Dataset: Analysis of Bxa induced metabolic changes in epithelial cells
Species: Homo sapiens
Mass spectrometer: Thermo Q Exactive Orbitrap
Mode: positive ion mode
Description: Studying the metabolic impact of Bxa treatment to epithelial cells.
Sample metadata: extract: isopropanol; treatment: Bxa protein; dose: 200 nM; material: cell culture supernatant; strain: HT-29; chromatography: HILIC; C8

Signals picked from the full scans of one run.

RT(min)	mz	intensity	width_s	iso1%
4.85	85.028	7.4e4	8	5
4.85	482.294	5.4e4	2	24
4.85	126.022	3.8e4	2	-
4.85	220.118	3.7e4	9	12
4.85	168.032	2.3e4	3	-
4.86	162.076	5.4e4	14	9
4.86	145.050	1.2e5	4	7
4.86	127.039	7.9e4	2	-
4.86	141.959	4.9e4	3	-
4.86	356.942	3.9e4	6	-
4.86	482.267	2.4e4	2	33
4.87	342.968	4.3e4	9	-
4.87	354.945	3.8e4	5	-
4.87	283.975	3.1e4	8	-
4.87	283.104	2.9e4	8	-
4.87	306.991	9.6e4	11	9
4.87	151.061	6.3e4	8	9
4.87	113.964	6.2e4	2	-
4.87	354.080	4.9e4	3	16
4.87	181.090	3.7e4	12	-
4.87	446.028	3.0e4	9	-
4.88	325.113	2.8e4	6	-
4.88	229.988	4.2e4	11	-
4.89	275.993	5.5e4	9	-
4.90	98.512	5.0e4	8	-
4.90	204.087	3.7e4	11	-
4.90	205.928	3.4e4	12	-
4.90	344.965	3.1e4	7	-
4.90	89.507	1.8e5	12	-
4.90	141.959	1.2e5	3	-
4.90	410.051	9.6e4	10	-
4.90	203.931	5.1e4	11	-
4.90	154.990	4.7e4	8	-
4.90	280.996	3.8e4	7	-
4.90	312.803	2.3e4	10	-
4.90	234.990	2.2e4	7	-
4.91	144.066	1.7e5	11	-
4.91	127.039	7.8e4	8	-
4.91	150.020	2.8e4	3	-
4.91	309.116	2.7e4	4	-
4.91	145.050	1.1e5	3	-
4.91	386.147	2.1e4	13	-
4.91	155.974	2.0e4	6	-
4.91	174.957	2.0e4	19	-
4.92	533.326	6.3e4	3	30
4.93	271.093	5.2e4	7	12
4.94	145.050	8.6e4	2	-
4.95	351.101	4.9e4	6	20
4.95	233.956	3.8e4	8	-
4.96	309.116	3.5e4	9	-
4.97	243.134	9.1e4	7	11
4.97	269.088	6.6e4	7	-
4.97	669.205	2.5e4	5	38
4.98	141.959	2.0e5	4	3
4.98	790.589	2.1e4	11	43
4.98	309.137	2.9e4	5	-
4.98	776.573	2.6e4	9	-
4.99	217.082	3.6e4	11	-
4.99	627.535	3.4e4	3	38
5.00	368.164	4.3e4	15	23
5.01	102.128	7.7e4	29	-
5.01	320.134	4.6e4	7	17
5.02	309.119	3.1e4	4	-
5.03	128.071	2.8e4	66	-
5.05	643.226	2.7e4	12	40
5.05	605.551	2.8e4	3	55
5.05	265.103	2.8e4	10	-
5.05	352.064	2.2e4	4	-
5.06	141.000	6.8e4	50	-
5.07	381.112	7.5e4	10	21
5.07	309.138	2.9e4	14	-
5.07	426.170	2.2e4	10	-
5.08	500.152	4.3e4	9	23
5.09	152.057	1.2e5	6	6
5.09	466.176	8.5e4	3	18
5.09	449.149	2.4e4	3	21
5.09	223.081	2.2e4	12	-
5.09	577.519	2.4e4	3	49
5.10	195.123	3.2e4	44	-
5.10	403.094	2.3e4	10	-
5.10	269.108	7.2e4	6	-
5.10	275.075	2.2e4	6	-
5.11	320.161	6.2e4	8	20
5.11	123.080	2.0e4	42	-
5.11	260.074	2.2e4	21	-
5.13	663.454	2.4e4	31	-
5.13	309.117	2.3e4	8	-
5.13	184.060	2.1e4	26	-
5.14	483.377	3.8e4	3	59
5.14	250.988	9.5e4	42	-
5.15	526.432	5.4e4	51	-
5.15	147.076	2.8e4	28	-
5.15	166.072	1.0e5	6	7
5.15	118.065	8.5e4	50	-
5.15	482.406	6.2e4	50	30
5.15	204.056	4.6e4	28	-
5.15	212.074	3.8e4	56	-
5.16	512.416	3.2e4	47	-
5.16	515.170	2.7e4	13	-
5.16	305.157	2.2e4	5	-
